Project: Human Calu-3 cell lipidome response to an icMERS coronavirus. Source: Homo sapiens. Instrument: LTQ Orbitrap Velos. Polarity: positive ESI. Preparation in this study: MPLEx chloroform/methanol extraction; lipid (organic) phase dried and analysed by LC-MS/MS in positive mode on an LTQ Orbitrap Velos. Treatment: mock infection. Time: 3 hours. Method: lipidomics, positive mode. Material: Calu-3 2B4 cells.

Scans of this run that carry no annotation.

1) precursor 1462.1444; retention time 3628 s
731.786:100 392.298:81 730.627:58 732.717:37 983.141:31 982.013:25 954.035:20 1385.121:18 339.411:18 393.358:17 1418.221:10 589.438:10 462.678:10 1426.097:10 368.452:9 873.664:8 1408.058:8 1129.973:8 335.188:7 340.307:7 1290.088:7 1462.125:7

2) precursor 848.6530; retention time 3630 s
184.073:100 848.658:68 125.000:3 185.077:3

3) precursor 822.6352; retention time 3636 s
184.073:100 822.643:63 125.000:4 146.982:3 763.561:2

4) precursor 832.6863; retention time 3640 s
447.376:100 691.660:74 446.375:54 448.370:52 633.699:49 183.949:46 647.645:44 814.643:38 773.675:31 418.306:26 386.251:22 803.349:17 774.696:16 385.265:13 415.365:10 387.349:8 670.763:7 789.719:7 823.549:6 772.846:6 184.975:6 630.650:5

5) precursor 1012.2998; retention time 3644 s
388.031:100 900.464:49 737.544:41 603.291:29 864.247:29 540.124:28 748.764:26 170.954:26 92.119:26 259.798:25 450.553:25 460.240:24 488.119:24 98.857:23 986.880:23 580.548:23 140.166:23 568.782:23 122.981:22

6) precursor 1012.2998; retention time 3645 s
429.099:100 503.167:94 963.198:88 355.095:57 281.006:38 956.632:34 977.240:26 445.205:22 340.985:16 371.168:15 796.826:13 266.996:11 961.638:7 994.044:7 995.051:7 519.177:7 298.999:7 725.141:6 850.921:6 955.688:6 651.202:5 359.025:5

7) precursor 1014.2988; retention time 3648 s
965.348:100 429.156:62 503.168:52 979.431:52 431.220:49 430.142:44 504.177:44 281.100:43 964.528:43 505.207:42 355.186:41 357.130:25 356.148:16 447.177:16 445.197:15 371.149:15 282.145:13 978.522:13 283.125:13 342.104:12 266.974:12 963.615:10

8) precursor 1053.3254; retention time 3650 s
1018.637:100 1036.107:84 966.096:56 1037.155:53 994.309:52 995.062:48 938.821:29 866.231:27 980.983:26 355.218:24 453.368:23 619.718:23 955.405:22 585.817:22 450.335:22 798.873:20 774.569:20 283.348:19 1011.974:18 253.975:18 967.033:17 1021.743:16

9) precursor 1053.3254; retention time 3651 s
1035.910:100 1017.879:84 993.960:82 1035.072:73 965.128:72 1030.366:55 822.464:45 891.140:43 1007.901:33 1009.898:29 693.767:27 449.391:27 757.208:27 1036.786:26 848.788:25 942.789:24 944.307:23 994.908:22 871.910:21 809.560:21 606.699:19 767.887:18

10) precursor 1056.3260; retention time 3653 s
1038.907:100 1020.832:48 1037.860:47 996.813:44 1018.796:27 968.083:27 997.746:26 1017.096:25 746.704:25 446.206:24 838.808:23 873.609:19 434.271:19 870.964:19 708.289:19 479.305:18 937.873:16 697.632:16 910.349:16 842.805:16 971.976:15 893.144:15

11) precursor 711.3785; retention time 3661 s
337.364:100 565.652:68 591.676:47 694.446:43 587.674:34 340.029:33 319.398:23 613.667:22 693.826:16 612.715:13 590.824:8 692.825:6 564.584:5 441.304:3 586.700:3 442.333:3 670.427:2 354.379:2

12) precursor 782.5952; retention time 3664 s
421.401:100 420.404:63 422.385:50 723.586:47 641.696:28 764.686:27 362.339:22 390.354:19 361.330:16 763.749:12 363.325:11 393.393:9 599.610:6 602.668:4 738.671:3 392.413:2 184.041:2

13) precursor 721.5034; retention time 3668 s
183.941:100 580.569:16 703.642:10 184.953:8 566.673:4 702.735:3 579.656:3 663.615:3 704.680:2 597.551:2 537.538:2

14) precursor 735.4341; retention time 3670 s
379.331:100 361.364:33 321.982:30 718.290:30 183.969:21 593.617:10 594.672:10 637.535:6 611.536:6 589.596:4 592.615:4 615.549:4 716.902:3 371.089:2

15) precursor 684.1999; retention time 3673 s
341.018:100 359.029:66 355.070:64 221.084:45 429.089:40 149.045:24 225.043:24 281.051:18 400.984:17 285.010:15 239.095:11 299.062:11 207.032:10 266.999:10 147.066:10 475.003:7 223.064:6 418.995:4 295.103:4 415.037:3 324.987:3 167.056:3

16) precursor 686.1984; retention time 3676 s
431.087:100 343.015:81 341.018:77 357.068:77 355.070:70 221.084:59 359.029:51 429.089:50 361.026:49 430.089:42 356.070:42 342.018:40 360.029:28 225.043:27 149.045:26 223.080:20 281.051:18 222.085:16 239.095:15 402.983:13 147.066:12 207.032:11

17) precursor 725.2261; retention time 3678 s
364.267:100 681.554:58 365.288:41 666.581:41 361.391:29 627.666:29 707.639:28 682.588:22 362.316:15 601.600:15 706.659:13 579.733:11 600.673:10 626.650:8 667.638:6 708.612:6 577.361:5 441.259:4 665.495:4 386.344:4 266.211:3 426.746:3

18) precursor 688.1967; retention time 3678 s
343.015:100 431.087:97 357.068:95 433.085:73 361.026:69 432.087:61 344.016:53 221.084:51 342.018:45 358.068:43 223.081:41 356.071:38 359.062:37 345.013:36 341.017:35 362.026:31 149.045:30 355.070:30 430.089:30 363.024:27 360.029:25 225.043:24

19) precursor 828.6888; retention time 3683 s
184.073:100 785.546:24 164.008:23 687.568:21 120.966:15 489.238:10 335.331:7 185.077:6 665.586:4 186.078:3 648.628:3 145.998:3 705.578:3 463.222:3 125.000:3 176.992:2 473.300:2 95.085:2

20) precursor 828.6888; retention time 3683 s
785.648:100 666.762:63 687.659:15 184.005:9 705.670:8 442.355:8 629.653:7 810.811:5 666.121:4 507.300:3 489.392:2 468.340:2 769.705:2

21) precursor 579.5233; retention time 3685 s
266.222:100 265.240:99 239.203:52 240.197:41 247.219:25 248.225:24 322.296:23 314.292:22 313.303:21 504.540:18 321.306:17 135.022:15 309.327:13 295.295:13 151.073:10 149.080:10 267.209:9 137.060:9 165.106:9 123.080:8 121.057:6 221.202:6

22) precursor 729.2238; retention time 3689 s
390.309:100 711.757:95 391.377:80 392.346:58 669.488:50 670.621:47 710.781:39 685.552:36 393.362:34 339.411:25 340.359:20 712.752:13 337.331:13 686.621:12 364.411:11 631.737:11 644.695:10 338.328:10 671.785:10 292.360:9 605.726:7 599.686:7

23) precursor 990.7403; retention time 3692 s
972.704:100 648.721:66 810.759:30 930.934:25 973.618:10 929.979:10 796.902:9 828.843:9 954.683:8 606.428:6 902.474:6 630.791:6 932.192:5 934.690:5 936.956:5 547.492:5 944.791:5 694.758:5 530.520:4 867.560:4 688.387:4 932.830:4

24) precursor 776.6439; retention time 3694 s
184.032:100 184.971:20 652.732:17 635.701:4 185.955:4

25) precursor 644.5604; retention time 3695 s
339.289:100 361.271:49 340.293:37 362.274:17 305.245:14 306.250:6

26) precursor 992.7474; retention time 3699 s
975.069:100 975.825:60 649.687:49 932.831:47 650.743:43 934.670:32 905.222:30 812.568:26 669.034:25 810.580:25 974.239:20 933.595:18 731.839:14 957.857:14 645.708:14 976.877:14 809.720:13 954.976:13 874.683:13 567.612:12 631.692:12 963.286:12

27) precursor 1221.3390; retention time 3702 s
1187.247:100 1186.179:35 355.033:29 429.083:27 503.150:25 431.166:25 430.202:16 341.027:13 281.007:12 774.794:12 504.155:11 355.943:10 815.197:9 1203.973:7 913.744:7 283.087:7 652.104:6 949.191:6 1089.053:6 784.708:5 521.224:5 818.048:5

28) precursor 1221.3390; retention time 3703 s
1186.447:100 429.168:62 1185.835:61 355.084:54 504.172:31 430.135:29 356.142:26 281.085:23 1202.917:21 341.133:18 1185.110:18 1175.507:17 503.203:16 282.093:14 1184.303:13 814.477:12 1178.986:11 445.239:11 783.486:11 796.848:10 1176.203:10 358.943:10

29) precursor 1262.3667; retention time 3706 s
1175.193:100 878.764:22 1160.312:20 1203.994:19 1167.042:19 759.754:18 889.521:18 777.794:14 1013.172:14 1173.313:13 736.660:12 1247.000:11 791.186:11 1131.864:11 895.456:10 623.422:9 886.595:8 604.782:6 917.366:6 1245.115:6 416.244:6 802.768:5

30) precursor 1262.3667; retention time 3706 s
1174.125:100 1100.408:77 1200.254:52 865.885:40 1220.651:38 1230.901:34 624.399:30 1156.377:29 1246.474:25 839.952:24 1249.803:23 807.701:22 650.468:20 978.790:20 768.888:20 550.015:18 891.211:17 1039.998:17 965.254:16 683.204:16 972.133:15 596.476:15

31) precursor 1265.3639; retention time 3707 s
1247.401:100 1249.327:70 1177.103:51 1096.484:39 1250.474:39 1235.605:35 967.763:26 969.672:24 1118.312:24 1117.352:21 1205.457:21 814.025:20 912.028:20 1204.080:20 854.569:19 688.781:18 1186.909:17 1221.143:17 878.719:17 1179.135:14 836.937:14 1095.144:14

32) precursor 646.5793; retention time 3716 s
628.598:100 287.193:42 342.316:37 288.185:37 341.280:32 270.158:13 269.170:13 362.291:11 629.597:8 203.130:8 361.269:6 189.123:5 204.114:5 344.274:3 259.264:3 260.251:2 394.467:2 245.245:2

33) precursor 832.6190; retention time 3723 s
474.408:100 446.390:40 814.681:18 359.250:15 387.310:9 472.431:7 420.375:5 184.006:4 789.648:4 691.663:4 773.607:3 475.017:3 647.684:3 633.682:3 788.631:2

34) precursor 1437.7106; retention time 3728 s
837.823:100 749.429:89 792.658:88 709.128:83 794.887:76 1070.782:73 535.613:60 829.512:58 1419.211:52 1356.298:49 1030.820:46 1378.890:45 409.420:37 835.978:37 882.830:33 1006.244:30 1181.313:29 782.777:27 879.443:25 984.077:23 1071.399:22 1420.115:19

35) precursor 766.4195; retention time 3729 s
184.073:100 146.982:12 120.966:12 164.008:8 668.474:7 294.316:7 295.319:7 125.000:6 323.350:6 322.347:5 186.078:4 95.085:4 185.077:4 279.267:3 328.179:3 121.101:3 109.101:2 327.177:2 135.116:2

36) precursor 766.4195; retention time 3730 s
723.634:100 707.581:77 668.588:50 625.611:31 184.036:23 641.713:19 642.746:9 406.391:6 748.740:6 749.738:5 323.381:3 643.742:3 526.470:3 378.428:3 641.015:3 747.814:3 482.332:3 428.432:3 414.365:2 603.781:2 667.673:2 400.363:2

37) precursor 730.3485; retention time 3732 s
730.353:100 184.073:18 386.889:18 493.365:17 191.204:16 263.213:15 555.290:15 433.404:15 585.787:14 366.001:14 691.674:14 234.085:14 202.868:14 208.098:13 278.999:13 654.734:13 378.823:13

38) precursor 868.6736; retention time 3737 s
868.667:100 183.986:87 683.628:31 809.636:16 825.612:12 781.631:12 661.663:11 207.895:10 528.271:9 770.716:6 783.755:5 808.667:5 850.852:5 810.714:4 529.319:3 604.621:3 564.492:3 833.825:3 727.800:2 745.638:2 463.241:2 464.322:2

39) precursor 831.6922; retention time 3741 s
183.978:100 813.713:36 788.604:25 669.712:9 787.592:9 690.643:4 414.291:3 707.656:2 708.665:2 668.712:2

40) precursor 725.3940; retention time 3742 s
351.312:100 708.317:36 333.311:28 339.989:27 706.837:3

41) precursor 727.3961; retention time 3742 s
351.333:100 353.421:73 710.482:70 352.377:54 341.993:37 333.362:32 709.799:23 335.364:15 340.047:15 708.928:10 668.477:10 667.653:9 341.010:6 669.497:5 365.323:4 451.659:4 552.708:3 392.273:3 401.002:3 454.452:3 237.045:3 629.605:3

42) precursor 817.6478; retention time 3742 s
184.003:100 655.733:22 185.001:19 774.664:4 799.802:4 654.786:3 632.746:3 758.660:3 185.975:2

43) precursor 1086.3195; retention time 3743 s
1038.392:100 355.095:99 429.057:54 1037.680:52 356.092:47 1052.255:45 503.162:44 504.228:36 430.208:36 281.059:31 341.052:22 371.142:19 1069.983:16 577.207:15 282.063:14 342.066:13 446.163:12 267.076:10 372.229:10 578.287:9 445.214:8 1036.269:8

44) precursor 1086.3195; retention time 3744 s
355.065:100 1037.259:87 429.110:61 503.136:59 281.023:29 1051.340:22 341.019:18 371.071:15 577.107:12 445.117:12 1036.120:11 266.964:11 519.211:7 325.106:6 1068.090:6 1069.083:6 1021.318:5 1050.467:4 1053.206:4 299.025:4 285.005:4 250.978:3

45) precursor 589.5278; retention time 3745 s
571.612:100 307.350:21 531.596:21 529.414:16 572.641:15 553.618:8 290.320:7 336.328:6 543.774:6 279.307:5 289.257:5 337.380:5 573.601:5 515.409:5 265.275:4 547.683:4 557.555:3 165.081:3 323.343:3 458.337:3 513.497:3 435.527:3

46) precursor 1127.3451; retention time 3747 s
1111.052:100 1109.988:93 1068.981:30 1000.515:29 845.840:28 1040.277:28 1071.035:27 1070.218:27 1090.698:27 848.663:27 1026.800:25 1043.798:24 965.691:21 430.197:20 906.185:18 998.079:17 670.402:17 610.036:16 897.786:15 941.697:15 933.870:14 429.242:14

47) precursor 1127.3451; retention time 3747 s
1109.991:100 1039.178:86 1109.002:86 1069.078:43 1118.787:42 1040.321:42 1067.879:40 782.736:30 551.556:29 1042.755:29 965.162:28 1089.351:24 657.646:23 1067.175:21 1003.775:21 1091.289:20 747.454:20 566.425:18 929.539:18 1080.972:18 796.801:16 1029.006:15

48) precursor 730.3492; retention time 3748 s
392.382:100 339.334:25 364.334:20 712.729:17 367.396:7 390.366:2 670.668:2 711.864:2

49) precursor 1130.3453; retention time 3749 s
1114.089:100 1112.153:93 1042.164:84 1113.003:74 1069.962:61 823.841:33 968.329:29 956.044:29 1026.216:27 844.797:26 1009.931:24 826.211:24 355.300:23 936.689:23 954.017:23 1068.052:21 838.739:19 1058.968:19 877.914:18 1094.286:18 998.902:18 1085.063:17

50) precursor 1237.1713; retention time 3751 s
1189.079:100 1131.219:53 1101.099:36 1203.094:34 1115.151:28 1221.196:21 1205.051:19 1130.226:13 1027.126:10 1220.176:8 1100.267:7 1013.047:4 1189.929:4 1101.732:3 1114.195:3 1099.221:3 1129.168:2 893.238:2

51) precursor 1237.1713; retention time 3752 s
1188.089:100 1130.036:66 1100.028:39 1202.165:33 1114.130:32 1220.114:28 1204.084:22 1025.922:15 1218.990:7 1187.093:7 1099.099:5 1113.103:5 1188.976:3 966.044:3 1200.838:3 1012.076:3 1100.644:2

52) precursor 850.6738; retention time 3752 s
850.673:100 184.073:97 185.077:4 667.621:3 125.000:3

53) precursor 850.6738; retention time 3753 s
709.772:100 184.048:31 791.777:31 790.789:24 651.675:6 667.781:2 710.439:2

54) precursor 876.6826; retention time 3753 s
876.690:100 184.073:72 185.077:3 125.000:2

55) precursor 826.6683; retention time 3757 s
183.952:100 685.687:90 627.587:35 767.636:16 725.528:13 766.643:10 221.991:7 684.694:5 184.904:3 641.585:3 808.791:3 605.561:3 645.770:2 783.608:2

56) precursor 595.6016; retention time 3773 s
310.329:100 309.378:56 311.292:52 328.317:28 327.332:18 329.309:13 577.690:12 312.277:7 576.660:7

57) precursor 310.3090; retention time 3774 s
310.309:100 309.326:90 310.339:12 310.384:1 310.219:1 310.235:1 310.251:1 309.237:1 310.368:1 309.270:1

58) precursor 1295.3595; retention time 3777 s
1261.357:100 429.152:43 503.159:27 1260.089:26 430.156:26 355.069:21 356.178:19 431.190:15 341.112:14 445.328:11 281.143:11 369.149:10 371.192:10 504.297:9 342.015:8 373.167:8 1235.734:7 372.245:7 1063.119:7 1011.784:6 742.351:6 577.063:6

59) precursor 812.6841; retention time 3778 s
264.269:100 265.272:83 184.073:30 207.998:21 252.269:20 266.275:18 632.626:16 253.272:15 631.621:11 282.279:8 283.282:7 605.550:6 634.642:6 146.982:5 633.637:4 620.625:4 649.634:3 650.634:3 120.966:3 254.275:3 630.616:3 385.387:3

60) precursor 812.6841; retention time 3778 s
631.715:100 632.670:66 649.711:42 650.690:28 630.774:21 633.681:11 648.730:9 752.672:9 753.632:8 634.676:7 619.731:6 264.254:4 620.779:4 671.675:3 265.233:3 627.604:2 385.435:2 207.938:2

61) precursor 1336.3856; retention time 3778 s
1279.280:100 1249.138:90 1319.023:88 1294.457:68 1320.319:63 865.342:60 1175.271:60 681.677:54 970.568:48 1259.207:47 861.936:46 899.101:42 685.549:42 754.437:40 890.092:39 978.882:37 766.835:36 1305.037:34 1277.889:33 939.022:33 1275.448:32 595.116:32

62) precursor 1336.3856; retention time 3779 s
1248.132:100 1318.304:40 1275.726:25 1319.286:24 804.624:20 851.850:19 921.935:17 753.566:16 1169.203:16 727.518:15 826.604:14 1218.125:14 1087.991:13 719.014:13 1197.885:13 1132.946:13 750.204:13 1174.193:12 1294.280:12 1262.059:11 1155.107:10 1010.777:10

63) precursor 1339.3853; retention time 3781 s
1321.341:100 1324.249:43 1294.627:38 851.801:37 1251.239:29 1329.586:27 1234.463:21 1116.860:21 906.217:19 1256.929:19 1192.313:18 1036.900:17 1043.158:17 991.961:16 850.951:16 817.687:15 1279.478:14 757.583:14 1278.414:13 1086.722:12 1026.881:10 1177.199:9
